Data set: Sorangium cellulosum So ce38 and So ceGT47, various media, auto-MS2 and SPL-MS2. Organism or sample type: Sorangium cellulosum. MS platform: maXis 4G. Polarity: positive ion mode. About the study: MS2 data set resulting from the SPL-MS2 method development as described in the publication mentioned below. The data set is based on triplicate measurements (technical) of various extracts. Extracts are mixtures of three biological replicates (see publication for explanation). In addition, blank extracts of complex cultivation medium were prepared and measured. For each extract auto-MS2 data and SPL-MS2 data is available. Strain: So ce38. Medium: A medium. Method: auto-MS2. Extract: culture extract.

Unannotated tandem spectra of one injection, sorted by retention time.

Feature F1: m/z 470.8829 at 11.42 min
strong (>30%): 341.211
medium (5-30%): 342.213 364.210

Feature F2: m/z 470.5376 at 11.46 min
strong (>30%): 341.206

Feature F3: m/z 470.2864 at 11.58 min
strong (>30%): 470.286
medium (5-30%): 341.209 448.303
weak (<5%): 342.211

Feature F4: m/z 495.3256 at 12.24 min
strong (>30%): 209.133 233.133 235.148 495.324
medium (5-30%): 181.102 195.117 207.116 221.133 247.148 259.148

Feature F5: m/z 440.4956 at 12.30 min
strong (>30%): 311.198 312.200

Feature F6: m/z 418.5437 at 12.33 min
strong (>30%): 289.216 290.219
medium (5-30%): 147.118 156.102 163.115 175.149 219.139
weak (<5%): 176.151 181.123 189.162

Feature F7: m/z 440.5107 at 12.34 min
strong (>30%): 311.197
medium (5-30%): 289.216

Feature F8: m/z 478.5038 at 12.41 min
strong (>30%): 337.273
medium (5-30%): 275.178 306.279 307.281 338.277 339.274
weak (<5%): 216.062 245.227 263.236 450.319

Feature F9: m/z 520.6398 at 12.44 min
strong (>30%): 184.073
medium (5-30%): 185.077 258.110 337.274 502.329 503.331
weak (<5%): 268.990 338.277 443.252 450.321

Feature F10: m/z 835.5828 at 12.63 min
strong (>30%): 289.216 418.294
medium (5-30%): 263.201 271.207 290.219 419.296
weak (<5%): 195.140 227.180 495.329 513.333

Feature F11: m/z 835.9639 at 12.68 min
strong (>30%): 289.216 290.219 418.295
medium (5-30%): 156.102 161.132 263.200 419.297
weak (<5%): 271.207 291.221

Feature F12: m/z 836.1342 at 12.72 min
strong (>30%): 289.216
medium (5-30%): 156.103 263.200 290.219 418.295 419.298
weak (<5%): 195.138 271.206

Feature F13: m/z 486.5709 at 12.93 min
strong (>30%): 357.239
medium (5-30%): 317.249 358.245 359.244

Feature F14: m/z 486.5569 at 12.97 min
strong (>30%): 357.240
medium (5-30%): 358.243

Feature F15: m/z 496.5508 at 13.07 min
strong (>30%): 184.074
medium (5-30%): 221.136 258.110 313.272 314.276 478.329 479.332

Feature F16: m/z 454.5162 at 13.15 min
strong (>30%): 325.213 432.310 433.313
medium (5-30%): 152.069 284.164 303.230 304.234 326.218 340.223 449.330

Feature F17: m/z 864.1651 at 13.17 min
strong (>30%): 303.233
medium (5-30%): 304.236 432.311
weak (<5%): 156.103 175.148 433.314

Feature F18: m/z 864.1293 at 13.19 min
strong (>30%): 303.233
medium (5-30%): 304.236 432.311 433.314
weak (<5%): 156.103 263.201 305.238

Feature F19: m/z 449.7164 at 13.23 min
strong (>30%): 303.231
medium (5-30%): 147.119 156.101 175.148 189.163 195.136 304.235 305.239 325.212 341.178

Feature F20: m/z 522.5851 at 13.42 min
strong (>30%): 184.073
medium (5-30%): 185.075 258.110 339.289 504.343
weak (<5%): 445.271 505.345

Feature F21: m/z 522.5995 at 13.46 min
strong (>30%): 184.073
medium (5-30%): 166.061 185.077 258.108 339.289 495.326 504.343 505.346

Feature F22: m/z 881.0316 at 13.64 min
strong (>30%): 303.231 432.309 454.292
medium (5-30%): 304.235 433.313 455.295
weak (<5%): 156.102 263.200 305.237 434.316

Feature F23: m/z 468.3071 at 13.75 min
strong (>30%): 468.307
medium (5-30%): 339.229 446.326

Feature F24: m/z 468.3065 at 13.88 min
strong (>30%): 468.306
medium (5-30%): 339.229 340.235 446.322

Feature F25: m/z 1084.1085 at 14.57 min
strong (>30%): 553.328 554.331
medium (5-30%): 491.327 535.315 555.334
weak (<5%): 492.331 509.336 536.319

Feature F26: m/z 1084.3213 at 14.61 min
strong (>30%): 553.328 554.330
medium (5-30%): 491.327 492.330 535.316 555.334
weak (<5%): 495.326 509.338 536.321

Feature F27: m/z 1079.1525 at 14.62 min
strong (>30%): 553.328
medium (5-30%): 491.327 495.324 535.316 554.330
weak (<5%): 269.152 492.329 496.328 509.338 555.332

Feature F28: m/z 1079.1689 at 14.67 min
strong (>30%): 553.326 554.330
medium (5-30%): 491.327 495.326 509.334 524.374 535.320 555.336

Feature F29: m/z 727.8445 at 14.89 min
strong (>30%): 568.505 586.518 587.520
medium (5-30%): 285.257 362.306 550.496 551.501 559.505 560.509 569.511

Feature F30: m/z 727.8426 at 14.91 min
strong (>30%): 568.507 586.518 587.520
medium (5-30%): 285.258 302.283 362.306 550.494 559.509 569.512 588.528

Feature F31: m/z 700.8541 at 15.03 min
strong (>30%): 559.506 560.510
medium (5-30%): 279.266 306.280 541.452 542.453 554.491 561.514 572.502 573.505

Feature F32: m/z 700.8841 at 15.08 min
strong (>30%): 559.506 560.511
medium (5-30%): 306.279 348.285 554.494 561.514 572.502
weak (<5%): 279.268 573.503

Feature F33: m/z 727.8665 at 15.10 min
strong (>30%): 568.505 586.517 587.520
medium (5-30%): 285.257 302.284 362.305 377.266 550.496 569.511 588.524

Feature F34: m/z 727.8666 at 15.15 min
strong (>30%): 568.507 586.517 587.521
medium (5-30%): 285.258 302.283 362.304 550.496 559.507 569.509 588.524

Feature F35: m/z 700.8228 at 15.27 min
strong (>30%): 559.506 560.510
medium (5-30%): 279.270 306.279 561.517 572.503 573.507
weak (<5%): 307.284 395.254 574.511

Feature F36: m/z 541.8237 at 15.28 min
strong (>30%): 337.263
medium (5-30%): 338.266
weak (<5%): 339.269 473.386

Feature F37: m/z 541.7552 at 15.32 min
strong (>30%): 337.263
medium (5-30%): 338.267 339.270

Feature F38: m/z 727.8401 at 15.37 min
strong (>30%): 568.507 586.517 587.520
medium (5-30%): 285.258 302.284 362.303 550.498 559.505 569.510 588.527

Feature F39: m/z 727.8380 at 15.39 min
strong (>30%): 568.507 586.518 587.520
medium (5-30%): 285.257 302.283 362.304 550.496 559.507 569.509 588.526

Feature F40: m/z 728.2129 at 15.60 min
strong (>30%): 362.304 568.507 586.518 587.519 588.532
medium (5-30%): 285.257 550.500 559.506 569.510 589.537

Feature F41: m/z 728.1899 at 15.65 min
strong (>30%): 568.507 586.517 587.520 588.532
medium (5-30%): 285.257 302.284 362.304 559.504 569.511 589.537

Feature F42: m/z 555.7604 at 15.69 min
strong (>30%): 351.278 352.281
medium (5-30%): 353.283
weak (<5%): 205.195 487.403

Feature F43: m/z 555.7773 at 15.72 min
strong (>30%): 351.278
medium (5-30%): 352.282
weak (<5%): 353.287

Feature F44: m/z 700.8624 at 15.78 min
strong (>30%): 559.506 560.510
medium (5-30%): 306.279 555.495 561.515 572.503 573.505 574.509
weak (<5%): 261.260 562.515

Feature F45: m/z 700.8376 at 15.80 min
strong (>30%): 559.508 560.510
medium (5-30%): 279.268 306.280 542.447 561.515 572.500 573.509 660.534
weak (<5%): 348.291

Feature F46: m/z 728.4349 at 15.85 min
strong (>30%): 568.506 570.521 586.517 587.521 588.531 589.536
medium (5-30%): 285.257 362.305 559.508 569.509

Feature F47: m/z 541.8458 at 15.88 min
strong (>30%): 337.263
medium (5-30%): 200.132 338.266
weak (<5%): 199.123 205.195 313.271 314.279 339.270 525.385

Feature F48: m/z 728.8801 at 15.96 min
strong (>30%): 285.257 568.508 570.522 586.517 587.520 588.532 589.537
medium (5-30%): 362.304 559.506 571.526

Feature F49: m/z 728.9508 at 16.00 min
strong (>30%): 570.522 586.518 587.521 588.532 589.536
medium (5-30%): 285.256 362.303 552.511 568.506 571.525

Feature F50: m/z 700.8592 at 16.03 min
strong (>30%): 559.508 560.510
medium (5-30%): 279.268 306.280 555.497 561.514 572.499 573.506 660.530 689.532

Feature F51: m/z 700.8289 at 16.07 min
strong (>30%): 559.506 560.509
medium (5-30%): 279.266 306.279 561.512 562.520 572.498 573.505 660.531 661.536

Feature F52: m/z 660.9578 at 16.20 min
strong (>30%): 279.267 395.253 617.488 618.492
medium (5-30%): 173.021 180.043 261.256 281.284 297.279 619.490

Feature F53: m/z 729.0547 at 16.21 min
strong (>30%): 568.507 570.524 586.518 587.519 588.532 589.537
medium (5-30%): 285.258 304.299 362.304 571.526

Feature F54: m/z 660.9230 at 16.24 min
strong (>30%): 279.267 617.489 618.491
medium (5-30%): 261.258 263.272 280.272 281.283 297.279 377.246 395.255

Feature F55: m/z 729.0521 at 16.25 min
strong (>30%): 362.305 568.506 570.523 586.518 587.520 588.532 589.537
medium (5-30%): 304.299 552.511 571.525

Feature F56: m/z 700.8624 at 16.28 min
strong (>30%): 559.507 560.509
medium (5-30%): 261.258 279.270 395.253 561.514 573.504 660.529 661.537 662.533

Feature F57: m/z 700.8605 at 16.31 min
strong (>30%): 559.506 560.510
medium (5-30%): 306.278 395.252 561.516 572.505 573.503 636.525 660.527 661.533

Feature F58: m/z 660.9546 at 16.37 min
strong (>30%): 279.268 617.489 618.492
medium (5-30%): 173.021 261.257 280.272 297.279 395.254 396.256 619.501

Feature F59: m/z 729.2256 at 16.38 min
strong (>30%): 362.305 570.522 586.518 588.533 589.535
medium (5-30%): 304.300 568.507 569.509 571.528 587.521

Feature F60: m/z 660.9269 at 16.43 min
strong (>30%): 279.268 395.255 617.488 618.490
medium (5-30%): 261.258 263.273 280.270 297.279 396.258 619.495
